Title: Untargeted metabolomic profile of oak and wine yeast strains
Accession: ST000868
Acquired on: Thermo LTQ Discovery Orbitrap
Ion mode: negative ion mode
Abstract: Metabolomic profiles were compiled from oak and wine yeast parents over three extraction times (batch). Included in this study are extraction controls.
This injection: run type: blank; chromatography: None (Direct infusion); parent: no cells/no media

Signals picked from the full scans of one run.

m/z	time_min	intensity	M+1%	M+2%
196.865	0.06	3.0e4	-	-
396.251	0.07	2.5e4	-	-
425.258	0.10	5.2e4	-	-
411.244	0.10	4.0e4	-	-
309.191	0.10	7.0e4	-	-
293.180	0.11	1.2e6	-	-
308.199	0.11	2.4e5	-	-
323.190	0.11	1.6e5	-	-
321.211	0.11	6.3e4	-	-
279.164	0.12	1.0e6	13	4
265.148	0.12	7.3e5	11	-
269.213	0.12	1.1e5	-	-
315.255	0.12	7.7e4	-	-
295.176	0.12	6.5e4	-	-
236.912	0.12	4.9e4	-	-
299.271	0.12	3.2e4	-	-
297.154	0.12	3.0e4	-	-
187.098	0.12	2.7e4	-	-
367.216	0.13	8.9e4	-	-
79.958	0.13	5.6e4	-	-
307.195	0.14	1.7e6	-	-
269.249	0.14	2.3e5	19	-
381.232	0.14	1.3e5	-	-
309.175	0.14	1.3e5	-	-
297.244	0.14	1.2e5	-	-
223.029	0.14	9.1e4	-	-
299.260	0.14	6.5e4	-	-
121.030	0.14	5.6e4	-	-
115.077	0.14	5.0e4	-	-
118.943	0.14	4.7e4	-	-
171.140	0.14	4.7e4	-	-
314.890	0.14	4.6e4	-	-
397.227	0.14	4.6e4	-	-
680.265	0.14	4.1e4	-	-
324.194	0.14	3.5e4	-	-
255.233	0.14	6.4e6	15	-
227.202	0.14	5.5e6	15	1
283.265	0.14	5.1e6	18	1
241.218	0.14	3.2e5	15	-
337.206	0.14	1.9e5	18	-
